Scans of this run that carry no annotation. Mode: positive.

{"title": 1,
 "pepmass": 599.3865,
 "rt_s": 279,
 "peaks": [[235.129,21],[236.134,10],[237.135,15],[260.078,9],[292.199,12],[309.205,72],[310.204,97],[311.208,14],[313.175,100],[314.176,24],[329.172,14],[330.121,10],[331.179,12],[333.204,11]]}

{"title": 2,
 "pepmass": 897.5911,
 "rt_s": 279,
 "peaks": [[239.094,100],[257.106,41],[307.157,69],[308.160,18],[325.166,51],[326.170,24],[331.186,16],[343.182,34],[439.234,19],[507.299,23],[611.381,81],[612.383,42],[613.388,17],[615.358,21]]}

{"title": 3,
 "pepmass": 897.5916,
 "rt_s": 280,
 "peaks": [[239.094,79],[240.098,20],[257.105,71],[275.115,12],[307.158,79],[308.160,20],[325.168,51],[331.186,23],[343.181,20],[439.238,21],[507.300,37],[575.357,14],[611.381,100],[612.382,34]]}

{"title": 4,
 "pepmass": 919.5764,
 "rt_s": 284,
 "peaks": [[156.986,30],[257.108,46],[307.160,48],[325.163,34],[501.227,28],[501.253,40],[529.296,80],[633.360,100],[634.364,32],[637.388,41],[639.381,53],[685.947,28],[789.984,97],[790.989,36]]}

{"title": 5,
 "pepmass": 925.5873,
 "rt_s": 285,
 "peaks": [[239.098,7],[257.113,8],[313.174,9],[331.189,16],[357.152,7],[433.179,8],[475.288,6],[639.383,19],[640.380,8],[641.380,6],[789.979,6],[922.008,100],[923.007,45],[924.013,12]]}

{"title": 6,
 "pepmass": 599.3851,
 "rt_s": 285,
 "peaks": [[147.114,7],[149.093,11],[207.114,7],[235.131,40],[236.135,16],[291.196,8],[304.109,7],[309.204,100],[309.260,9],[310.207,72],[311.151,11],[311.211,19],[313.173,27],[486.961,7]]}

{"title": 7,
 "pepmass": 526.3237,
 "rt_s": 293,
 "peaks": [[113.976,9],[140.076,8],[162.063,9],[207.100,8],[317.015,9],[341.025,9],[361.248,12],[396.990,8],[397.141,9],[416.748,8],[427.181,9],[469.203,10],[510.503,9],[526.324,100]]}

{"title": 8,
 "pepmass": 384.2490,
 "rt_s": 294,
 "peaks": [[112.093,11],[145.088,10],[185.083,12],[188.076,8],[207.097,43],[214.025,9],[229.077,14],[256.031,9],[269.171,9],[307.160,11],[309.203,100],[329.293,8],[341.155,9],[365.341,13]]}

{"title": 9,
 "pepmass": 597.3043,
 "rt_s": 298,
 "peaks": [[289.012,8],[308.005,6],[433.237,9],[506.262,10],[507.272,8],[547.223,8],[565.214,8],[566.274,9],[569.277,9],[570.275,8],[579.300,9],[595.184,6],[595.330,11],[597.307,100]]}

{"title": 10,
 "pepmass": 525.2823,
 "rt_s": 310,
 "peaks": [[176.991,10],[184.072,10],[241.075,9],[282.185,9],[286.160,8],[293.066,9],[435.244,10],[437.231,14],[443.152,9],[461.171,9],[463.294,9],[496.277,19],[508.262,10],[525.286,100]]}

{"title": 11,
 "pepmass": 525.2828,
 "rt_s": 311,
 "peaks": [[157.100,4],[184.072,7],[378.114,4],[421.258,4],[434.239,4],[435.256,7],[438.229,6],[466.235,5],[471.871,5],[495.280,14],[497.235,5],[507.280,13],[508.280,5],[525.287,100]]}

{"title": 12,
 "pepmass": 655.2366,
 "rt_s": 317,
 "peaks": [[477.221,6],[509.218,5],[523.196,8],[525.206,7],[533.212,5],[534.231,6],[539.232,18],[540.245,7],[551.231,7],[553.208,7],[554.226,6],[568.227,18],[569.238,6],[655.240,100]]}

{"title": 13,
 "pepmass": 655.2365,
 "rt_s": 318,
 "peaks": [[490.200,5],[523.196,10],[524.199,6],[524.234,5],[539.227,14],[540.235,8],[551.229,5],[552.233,5],[553.210,12],[554.214,5],[568.234,18],[569.230,6],[611.255,5],[655.238,100]]}

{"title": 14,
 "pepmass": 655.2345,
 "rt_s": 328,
 "peaks": [[349.196,11],[491.223,10],[496.208,14],[509.181,14],[510.191,10],[520.210,19],[521.200,9],[523.191,10],[534.182,12],[554.214,12],[567.213,9],[568.223,10],[653.222,28],[655.240,100]]}

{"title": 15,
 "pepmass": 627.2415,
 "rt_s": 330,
 "peaks": [[494.203,6],[503.206,5],[523.186,5],[539.222,8],[549.209,13],[550.216,8],[551.218,5],[559.176,6],[560.199,6],[569.243,8],[577.211,11],[609.239,15],[610.233,6],[627.244,100]]}

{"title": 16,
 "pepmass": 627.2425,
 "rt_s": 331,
 "peaks": [[360.171,11],[475.162,6],[503.208,6],[504.184,7],[533.213,6],[534.232,6],[549.204,24],[559.197,7],[567.227,9],[568.223,8],[577.204,13],[609.232,12],[625.371,10],[627.244,100]]}

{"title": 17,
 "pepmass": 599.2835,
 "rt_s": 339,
 "peaks": [[105.066,10],[227.178,10],[267.175,12],[293.121,12],[318.211,9],[328.146,10],[468.393,12],[499.246,10],[571.016,9],[571.258,15],[595.252,12],[596.253,13],[597.254,9],[599.284,100]]}

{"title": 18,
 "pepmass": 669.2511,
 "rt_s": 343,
 "peaks": [[487.814,8],[509.221,11],[523.190,13],[523.229,9],[533.227,9],[539.232,9],[541.218,12],[551.230,15],[553.204,16],[554.210,18],[568.231,31],[569.239,12],[596.216,10],[669.254,100]]}

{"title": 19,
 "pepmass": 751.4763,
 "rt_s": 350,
 "peaks": [[228.202,6],[299.200,6],[308.127,8],[329.984,7],[365.152,9],[402.115,8],[441.161,8],[550.179,6],[577.861,10],[617.160,6],[637.844,7],[699.809,7],[737.630,7],[751.480,100]]}

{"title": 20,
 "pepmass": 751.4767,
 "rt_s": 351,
 "peaks": [[217.140,3],[225.223,2],[228.202,3],[229.117,3],[316.246,3],[354.205,2],[356.283,2],[379.230,2],[450.701,3],[730.850,2],[747.522,3],[748.528,3],[749.512,5],[751.480,100]]}

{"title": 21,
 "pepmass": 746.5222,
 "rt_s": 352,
 "peaks": [[133.089,39],[177.113,23],[227.200,100],[228.202,22],[263.069,22],[291.127,22],[301.138,23],[371.188,24],[489.230,25],[546.409,22],[645.294,21],[652.895,26],[729.501,32],[746.525,83]]}

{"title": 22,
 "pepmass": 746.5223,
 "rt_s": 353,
 "peaks": [[209.040,12],[227.043,15],[227.200,100],[227.958,13],[228.207,25],[385.232,14],[397.792,15],[405.077,13],[608.287,15],[617.941,12],[681.336,12],[694.354,12],[729.474,12],[746.524,57]]}

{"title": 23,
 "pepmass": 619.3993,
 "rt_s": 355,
 "peaks": [[105.070,1],[184.074,1],[227.194,2],[308.005,1],[375.291,1],[403.176,1],[419.886,1],[422.897,1],[575.996,1],[593.233,2],[599.420,2],[616.348,2],[617.420,4],[619.402,100]]}

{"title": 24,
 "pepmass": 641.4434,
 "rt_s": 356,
 "peaks": [[177.126,9],[227.200,100],[228.202,27],[229.207,13],[272.234,9],[359.282,12],[455.513,9],[507.136,11],[549.219,10],[551.241,9],[568.230,10],[589.250,9],[605.120,10],[641.450,18]]}

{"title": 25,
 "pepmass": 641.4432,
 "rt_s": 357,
 "peaks": [[227.201,100],[228.202,14],[453.956,8],[491.201,9],[501.226,12],[502.236,12],[503.204,13],[507.189,10],[549.210,12],[567.215,10],[569.231,12],[577.205,16],[634.782,8],[639.403,16]]}

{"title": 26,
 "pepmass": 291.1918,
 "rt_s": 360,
 "peaks": [[108.088,9],[119.083,6],[142.119,6],[152.960,7],[160.130,12],[191.019,7],[206.147,6],[209.153,6],[211.945,6],[229.147,6],[248.178,6],[273.222,12],[280.166,6],[291.191,100]]}

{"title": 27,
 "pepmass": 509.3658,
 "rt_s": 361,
 "peaks": [[177.113,6],[203.115,5],[227.200,100],[228.203,21],[302.358,6],[336.257,6],[371.161,5],[452.155,5],[475.301,5],[485.978,6],[501.202,5],[507.272,8],[507.305,17],[509.368,9]]}

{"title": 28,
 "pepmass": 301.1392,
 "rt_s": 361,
 "peaks": [[109.113,5],[113.065,4],[129.070,5],[134.107,4],[147.085,4],[179.145,5],[195.125,5],[219.133,5],[253.255,4],[254.139,4],[259.289,5],[260.053,6],[299.253,4],[301.141,100]]}

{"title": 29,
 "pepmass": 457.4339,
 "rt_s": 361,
 "peaks": [[84.059,7],[134.118,13],[241.081,6],[295.028,7],[298.172,8],[307.108,7],[308.955,7],[316.137,6],[324.325,100],[325.331,15],[326.335,9],[348.891,6],[445.728,6],[457.435,88]]}

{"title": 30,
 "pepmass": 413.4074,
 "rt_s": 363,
 "peaks": [[155.024,7],[176.978,7],[239.092,5],[244.187,5],[285.884,5],[294.974,7],[324.325,100],[325.331,34],[326.331,4],[335.125,8],[347.157,5],[349.196,6],[411.196,4],[413.409,54]]}

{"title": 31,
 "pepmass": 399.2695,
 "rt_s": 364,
 "peaks": [[119.085,7],[199.093,7],[226.048,7],[243.212,7],[283.262,8],[313.820,7],[348.074,6],[359.212,7],[361.230,7],[368.184,6],[397.230,7],[397.289,21],[397.736,9],[399.271,100]]}

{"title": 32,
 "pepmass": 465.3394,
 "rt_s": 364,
 "peaks": [[126.976,9],[133.987,8],[147.042,10],[227.199,100],[228.204,11],[260.926,7],[326.205,9],[373.150,8],[377.975,8],[386.160,8],[386.219,7],[462.267,8],[463.274,44],[463.769,11]]}

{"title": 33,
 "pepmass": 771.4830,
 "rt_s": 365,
 "peaks": [[151.114,7],[218.980,10],[226.941,7],[355.228,6],[383.989,7],[488.139,6],[593.257,7],[670.944,6],[702.501,9],[767.339,7],[768.532,6],[768.701,7],[769.543,7],[771.484,100]]}

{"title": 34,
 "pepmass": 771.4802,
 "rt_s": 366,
 "peaks": [[157.128,7],[197.018,6],[243.113,7],[251.011,6],[407.219,6],[436.242,6],[439.186,6],[442.269,7],[452.126,8],[456.168,6],[471.175,7],[697.068,6],[767.533,8],[771.485,100]]}

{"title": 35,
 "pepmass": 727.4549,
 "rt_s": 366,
 "peaks": [[125.026,9],[267.155,8],[309.202,12],[331.187,8],[383.166,7],[392.234,8],[401.329,8],[430.198,10],[472.680,7],[630.151,9],[648.681,8],[669.399,8],[725.413,10],[727.459,100]]}

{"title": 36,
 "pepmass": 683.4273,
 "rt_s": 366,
 "peaks": [[181.124,12],[317.075,9],[330.150,11],[363.263,12],[364.185,9],[416.237,9],[432.231,10],[545.237,9],[554.829,10],[556.166,9],[592.225,10],[597.341,10],[599.250,10],[683.434,100]]}

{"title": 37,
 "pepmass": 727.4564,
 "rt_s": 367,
 "peaks": [[105.068,4],[123.089,5],[140.055,4],[220.934,5],[235.160,4],[270.975,4],[362.928,5],[363.210,5],[367.242,5],[390.864,4],[530.202,4],[594.334,4],[723.506,5],[727.460,100]]}

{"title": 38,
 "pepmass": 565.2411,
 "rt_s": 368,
 "peaks": [[241.227,14],[279.161,11],[407.191,12],[498.083,12],[521.227,22],[522.232,35],[523.217,25],[536.231,21],[538.044,11],[550.218,20],[562.331,13],[562.397,19],[563.364,24],[565.244,100]]}

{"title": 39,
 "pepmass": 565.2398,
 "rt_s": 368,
 "peaks": [[279.150,6],[371.234,8],[478.232,8],[518.992,6],[521.217,15],[522.214,8],[530.325,6],[536.249,9],[547.228,9],[547.340,6],[550.223,18],[551.218,10],[562.394,11],[565.243,100]]}

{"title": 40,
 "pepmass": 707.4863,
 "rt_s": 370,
 "peaks": [[133.085,7],[176.108,6],[177.115,7],[226.952,7],[274.221,6],[301.140,8],[335.255,9],[375.195,8],[395.192,6],[639.409,7],[674.429,6],[703.526,9],[705.471,18],[707.493,100]]}

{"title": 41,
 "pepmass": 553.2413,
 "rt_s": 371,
 "peaks": [[145.103,11],[171.060,9],[229.075,11],[278.230,9],[454.235,10],[465.185,10],[508.240,11],[519.015,10],[525.255,12],[525.291,12],[527.821,11],[551.265,11],[551.355,60],[553.245,100]]}

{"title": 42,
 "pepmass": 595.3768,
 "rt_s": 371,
 "peaks": [[167.103,7],[183.104,7],[217.120,6],[245.100,7],[287.144,6],[287.202,5],[303.013,6],[305.182,6],[452.211,7],[509.272,6],[510.278,5],[518.177,6],[526.291,6],[595.382,100]]}

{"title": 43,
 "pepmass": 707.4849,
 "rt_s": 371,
 "peaks": [[91.054,8],[159.085,8],[286.083,9],[356.148,7],[395.232,7],[412.275,7],[413.298,8],[562.388,9],[581.570,8],[611.502,7],[664.101,7],[703.435,9],[705.474,17],[707.493,100]]}

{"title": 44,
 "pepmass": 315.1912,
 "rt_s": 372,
 "peaks": [[109.100,10],[219.207,9],[231.161,8],[238.228,8],[239.225,8],[245.118,10],[249.959,8],[257.191,9],[279.220,9],[286.187,9],[313.168,9],[313.195,20],[313.260,9],[315.193,100]]}

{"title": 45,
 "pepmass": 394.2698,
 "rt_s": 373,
 "peaks": [[135.079,6],[142.131,6],[144.074,8],[169.101,7],[175.148,8],[180.185,8],[193.005,7],[212.151,8],[219.077,7],[264.996,7],[357.208,7],[375.318,8],[378.343,8],[394.272,100]]}

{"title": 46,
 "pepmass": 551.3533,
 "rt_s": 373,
 "peaks": [[173.076,6],[179.137,7],[201.084,8],[212.082,7],[213.109,7],[279.200,7],[301.148,7],[326.087,6],[331.178,7],[509.982,7],[519.829,7],[548.314,19],[549.319,8],[551.353,100]]}

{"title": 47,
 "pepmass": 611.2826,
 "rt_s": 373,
 "peaks": [[451.241,14],[481.222,11],[495.239,11],[496.236,12],[509.216,13],[509.243,10],[524.245,14],[567.266,22],[568.313,13],[582.287,12],[595.286,14],[596.260,26],[597.266,10],[611.284,100]]}

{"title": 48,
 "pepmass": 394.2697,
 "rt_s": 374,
 "peaks": [[185.132,7],[211.063,7],[263.130,8],[319.218,12],[329.131,8],[331.953,9],[337.228,8],[350.220,7],[352.126,7],[353.703,9],[374.674,8],[391.718,7],[392.185,8],[394.272,100]]}

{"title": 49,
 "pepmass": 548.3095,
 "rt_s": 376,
 "peaks": [[141.058,22],[215.095,35],[368.200,23],[425.207,20],[465.240,25],[510.006,25],[528.333,21],[529.367,56],[530.360,30],[543.579,20],[546.356,21],[546.404,38],[546.479,25],[548.311,100]]}

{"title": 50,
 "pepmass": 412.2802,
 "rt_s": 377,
 "peaks": [[144.129,7],[183.042,9],[312.201,10],[324.326,15],[327.209,7],[337.224,11],[338.209,100],[339.207,12],[351.256,7],[394.276,15],[409.265,30],[409.768,18],[410.273,11],[412.282,53]]}

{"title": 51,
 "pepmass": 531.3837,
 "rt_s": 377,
 "peaks": [[111.116,5],[121.105,6],[240.806,5],[253.176,6],[254.152,6],[291.228,5],[300.017,5],[335.251,7],[465.121,5],[527.318,5],[528.443,5],[529.370,19],[529.810,6],[531.385,100]]}

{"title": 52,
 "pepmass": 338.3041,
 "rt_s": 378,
 "peaks": [[135.005,5],[154.158,7],[177.125,26],[178.126,7],[184.166,4],[195.103,7],[209.147,5],[252.231,13],[254.249,5],[268.234,13],[296.298,5],[304.116,5],[319.226,6],[338.305,100]]}

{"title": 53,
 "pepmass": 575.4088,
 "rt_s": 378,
 "peaks": [[158.957,4],[175.111,4],[259.944,5],[271.270,4],[298.165,4],[380.304,5],[479.132,6],[541.840,4],[551.225,4],[557.312,4],[572.350,4],[573.396,30],[573.832,5],[575.411,100]]}

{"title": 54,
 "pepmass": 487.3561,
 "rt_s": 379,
 "peaks": [[151.104,5],[167.060,5],[247.211,6],[265.168,6],[301.218,5],[359.200,8],[437.153,7],[445.716,5],[449.789,5],[453.296,8],[485.288,7],[485.346,28],[485.796,7],[487.360,100]]}

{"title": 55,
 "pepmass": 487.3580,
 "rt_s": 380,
 "peaks": [[133.085,5],[134.121,5],[141.087,5],[253.135,5],[263.130,5],[359.207,7],[396.725,5],[415.291,4],[453.276,4],[453.794,4],[485.288,18],[485.348,42],[485.789,10],[487.360,100]]}

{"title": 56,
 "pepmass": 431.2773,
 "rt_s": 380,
 "peaks": [[90.978,8],[155.096,8],[276.153,9],[292.127,8],[320.195,7],[329.181,8],[345.184,8],[364.041,7],[396.305,9],[413.306,7],[420.752,9],[428.305,8],[429.321,23],[431.279,100]]}

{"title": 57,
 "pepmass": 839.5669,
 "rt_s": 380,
 "peaks": [[295.158,7],[303.127,6],[318.253,6],[349.241,6],[389.197,8],[498.505,6],[567.123,6],[597.375,8],[636.392,9],[718.346,10],[772.485,10],[826.701,7],[837.575,7],[839.570,100]]}

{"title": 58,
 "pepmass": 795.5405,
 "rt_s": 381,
 "peaks": [[111.126,12],[213.048,7],[249.060,7],[254.140,8],[344.212,7],[399.182,7],[412.174,7],[436.221,7],[555.293,7],[668.185,7],[671.672,7],[723.498,9],[748.893,7],[795.542,100]]}

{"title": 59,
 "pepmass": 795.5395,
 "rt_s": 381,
 "peaks": [[167.090,6],[178.113,8],[279.140,7],[295.162,7],[397.323,8],[419.187,7],[460.112,8],[495.262,7],[580.308,7],[588.395,7],[609.200,7],[792.594,7],[793.558,8],[795.544,100]]}

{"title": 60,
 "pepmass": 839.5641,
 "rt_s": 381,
 "peaks": [[164.117,7],[182.120,8],[226.953,8],[265.184,7],[278.984,7],[313.161,7],[339.241,7],[365.219,7],[440.864,7],[475.796,9],[504.191,8],[560.874,7],[641.261,7],[839.566,100]]}

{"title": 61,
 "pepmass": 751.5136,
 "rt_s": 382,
 "peaks": [[210.000,5],[221.091,7],[246.141,5],[341.202,6],[360.282,13],[378.302,7],[394.276,9],[431.991,5],[514.098,6],[545.855,5],[575.203,5],[697.556,5],[712.007,5],[751.516,100]]}

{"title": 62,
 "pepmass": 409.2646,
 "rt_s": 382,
 "peaks": [[185.079,25],[199.096,9],[205.120,11],[233.168,10],[259.116,10],[269.173,12],[286.164,9],[294.209,9],[295.117,9],[333.216,11],[373.254,10],[388.279,11],[407.191,11],[409.266,100]]}

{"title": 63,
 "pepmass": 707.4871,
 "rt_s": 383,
 "peaks": [[139.075,6],[161.099,6],[184.069,5],[296.161,4],[335.086,5],[362.152,5],[399.218,5],[402.198,6],[419.190,8],[435.145,5],[486.522,5],[629.337,5],[689.495,5],[707.490,100]]}

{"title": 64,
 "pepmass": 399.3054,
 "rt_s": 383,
 "peaks": [[171.115,8],[207.151,8],[225.163,7],[264.127,7],[271.153,8],[295.152,8],[301.121,7],[341.216,9],[353.198,8],[353.242,8],[396.249,8],[397.235,14],[397.291,51],[399.308,100]]}

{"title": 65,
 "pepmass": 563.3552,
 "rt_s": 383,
 "peaks": [[190.002,8],[261.956,8],[276.143,9],[291.974,7],[304.112,8],[320.184,8],[353.123,8],[439.256,9],[461.864,9],[465.228,7],[510.346,7],[561.315,13],[561.392,20],[563.358,100]]}

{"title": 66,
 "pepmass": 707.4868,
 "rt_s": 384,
 "peaks": [[199.018,4],[207.000,4],[283.206,3],[409.266,4],[413.285,4],[413.922,3],[443.295,4],[445.775,4],[476.826,3],[505.851,3],[529.300,4],[628.519,4],[646.382,4],[707.492,100]]}

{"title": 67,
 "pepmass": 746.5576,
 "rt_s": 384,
 "peaks": [[151.063,34],[279.111,34],[301.175,34],[337.126,33],[355.274,44],[359.227,30],[391.242,50],[394.276,32],[404.973,39],[610.134,31],[675.267,35],[683.036,33],[729.533,54],[746.566,100]]}

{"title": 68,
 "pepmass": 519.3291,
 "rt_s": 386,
 "peaks": [[177.113,11],[177.134,14],[199.135,14],[232.127,11],[298.182,11],[346.150,10],[418.245,13],[421.226,10],[431.781,10],[432.198,10],[516.850,18],[517.217,15],[517.365,25],[519.333,100]]}

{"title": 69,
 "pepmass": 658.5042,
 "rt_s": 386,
 "peaks": [[133.085,68],[220.934,35],[410.176,42],[468.303,33],[481.378,37],[500.178,34],[502.281,39],[563.251,34],[594.106,37],[614.882,38],[641.475,61],[642.482,36],[655.243,61],[658.508,100]]}

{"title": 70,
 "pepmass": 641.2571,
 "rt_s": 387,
 "peaks": [[70.043,11],[177.110,14],[459.275,15],[495.204,19],[535.199,12],[543.732,12],[554.219,24],[554.323,13],[568.227,26],[569.232,20],[631.246,12],[639.273,13],[639.408,65],[641.262,100]]}

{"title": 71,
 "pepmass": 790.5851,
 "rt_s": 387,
 "peaks": [[212.151,36],[217.081,28],[243.936,29],[283.259,32],[326.195,31],[393.295,33],[398.185,44],[401.249,31],[427.272,37],[510.355,33],[516.239,29],[677.398,31],[739.403,29],[790.581,100]]}

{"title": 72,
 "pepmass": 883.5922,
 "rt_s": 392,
 "peaks": [[237.065,6],[256.168,6],[356.189,6],[386.203,7],[400.257,6],[401.213,7],[476.291,7],[502.896,6],[523.227,7],[597.468,7],[613.743,6],[872.820,6],[880.646,6],[883.595,100]]}

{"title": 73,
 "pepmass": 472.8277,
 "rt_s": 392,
 "peaks": [[144.071,46],[166.099,67],[211.117,51],[266.158,61],[271.163,59],[274.185,47],[301.221,56],[323.218,53],[373.211,47],[373.712,100],[374.228,47],[377.206,79],[438.789,47],[470.378,60]]}

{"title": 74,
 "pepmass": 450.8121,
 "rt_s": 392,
 "peaks": [[93.073,35],[166.084,42],[177.113,36],[185.161,31],[209.191,100],[227.199,96],[243.156,31],[254.143,55],[336.176,39],[340.206,36],[340.713,32],[351.704,53],[352.204,32],[361.713,31]]}

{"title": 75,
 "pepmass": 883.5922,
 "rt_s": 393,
 "peaks": [[171.177,6],[272.168,9],[347.224,6],[353.209,5],[394.204,5],[398.173,5],[499.314,5],[532.146,5],[747.108,5],[815.506,6],[823.260,5],[879.641,6],[880.651,6],[883.596,100]]}

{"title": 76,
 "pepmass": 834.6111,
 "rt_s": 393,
 "peaks": [[113.135,35],[117.089,27],[131.077,27],[133.092,28],[257.038,26],[271.164,51],[279.091,27],[425.230,26],[449.177,27],[492.878,26],[612.230,26],[649.198,26],[750.277,32],[834.621,100]]}

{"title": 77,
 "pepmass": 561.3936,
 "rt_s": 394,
 "peaks": [[133.085,6],[144.079,6],[177.135,7],[188.101,6],[213.077,6],[265.135,8],[308.082,6],[344.156,6],[535.296,6],[552.389,6],[552.857,6],[558.416,6],[559.235,7],[561.396,100]]}

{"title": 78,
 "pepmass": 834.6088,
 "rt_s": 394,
 "peaks": [[133.084,42],[223.161,26],[247.095,25],[266.161,27],[281.113,25],[460.121,21],[507.719,22],[601.727,25],[721.256,22],[771.484,28],[811.397,28],[818.584,32],[831.481,23],[834.612,100]]}

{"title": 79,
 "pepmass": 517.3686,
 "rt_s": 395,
 "peaks": [[146.095,10],[175.976,8],[218.948,7],[241.081,7],[262.114,7],[265.158,7],[286.208,7],[298.131,7],[357.159,7],[482.803,7],[507.908,7],[514.310,8],[515.280,8],[517.370,100]]}

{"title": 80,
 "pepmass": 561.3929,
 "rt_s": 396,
 "peaks": [[89.060,8],[210.112,7],[216.926,7],[333.180,8],[389.771,9],[395.212,7],[461.262,9],[487.349,8],[500.222,8],[521.358,7],[527.145,8],[549.890,7],[558.280,7],[561.395,100]]}

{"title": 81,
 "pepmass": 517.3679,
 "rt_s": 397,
 "peaks": [[144.081,7],[173.081,5],[217.944,6],[244.919,5],[258.892,5],[299.052,6],[395.731,5],[417.712,8],[432.832,6],[442.106,6],[475.337,5],[515.272,9],[515.365,7],[517.371,100]]}

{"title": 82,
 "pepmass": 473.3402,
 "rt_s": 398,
 "peaks": [[144.076,5],[155.096,5],[155.992,4],[188.105,8],[201.149,4],[232.142,6],[278.928,5],[291.162,5],[373.735,5],[380.208,6],[434.191,5],[441.755,4],[451.743,5],[473.344,100]]}

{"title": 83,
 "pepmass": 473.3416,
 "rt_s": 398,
 "peaks": [[144.076,4],[187.144,4],[192.154,4],[226.950,4],[251.084,4],[324.153,4],[340.085,5],[363.180,5],[437.236,4],[441.286,4],[449.249,4],[453.359,4],[471.293,4],[473.346,100]]}

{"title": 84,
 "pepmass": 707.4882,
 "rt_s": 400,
 "peaks": [[125.093,1],[214.876,1],[230.290,1],[278.108,1],[355.292,1],[435.241,1],[467.713,1],[485.071,1],[646.129,1],[687.512,1],[703.543,1],[704.539,2],[705.546,1],[707.491,100]]}

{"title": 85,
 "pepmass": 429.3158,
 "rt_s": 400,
 "peaks": [[99.051,7],[177.118,8],[184.220,7],[186.092,7],[191.107,9],[212.131,9],[226.947,10],[257.109,9],[292.059,8],[303.103,8],[318.200,10],[329.185,8],[364.269,8],[429.318,100]]}

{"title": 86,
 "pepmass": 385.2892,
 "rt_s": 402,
 "peaks": [[146.090,10],[177.197,6],[189.038,7],[199.127,7],[258.167,9],[294.178,7],[295.155,8],[296.178,9],[299.167,7],[360.095,7],[366.220,7],[382.326,6],[383.392,7],[385.290,100]]}

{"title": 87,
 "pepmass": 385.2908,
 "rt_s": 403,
 "peaks": [[133.084,5],[140.107,5],[141.077,5],[158.112,5],[175.098,5],[189.049,7],[205.091,6],[232.072,5],[245.230,5],[304.240,6],[316.115,7],[316.204,5],[383.167,10],[385.292,100]]}

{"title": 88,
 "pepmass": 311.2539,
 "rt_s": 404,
 "peaks": [[140.117,6],[151.153,6],[179.070,6],[184.077,5],[192.077,6],[216.109,6],[222.098,6],[230.109,5],[231.113,6],[238.109,7],[304.105,7],[309.135,5],[309.211,7],[311.256,100]]}

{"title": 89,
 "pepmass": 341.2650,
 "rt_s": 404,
 "peaks": [[116.068,9],[147.078,7],[167.034,6],[181.071,6],[183.131,6],[207.117,7],[208.106,6],[227.139,5],[259.072,7],[277.080,6],[297.173,7],[323.261,6],[339.254,9],[341.263,100]]}

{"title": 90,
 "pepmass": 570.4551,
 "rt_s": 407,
 "peaks": [[133.086,20],[177.113,8],[221.139,5],[266.180,6],[315.288,7],[353.232,5],[371.231,20],[372.231,5],[398.877,4],[553.431,82],[554.438,24],[555.435,9],[556.432,4],[570.458,100]]}

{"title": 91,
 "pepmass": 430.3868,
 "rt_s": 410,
 "peaks": [[77.091,5],[109.100,5],[120.102,4],[127.005,5],[155.188,5],[163.078,4],[226.957,4],[245.907,4],[311.295,98],[312.297,17],[313.301,9],[314.310,4],[388.248,7],[430.390,100]]}

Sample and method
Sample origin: Cyanobacteria
Acquired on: maXis
Preparation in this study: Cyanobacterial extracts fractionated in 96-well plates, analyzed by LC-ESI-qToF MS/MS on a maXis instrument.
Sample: method: LC-ESI-qToF MS/MS, maXis
Data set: Cyanobacteria
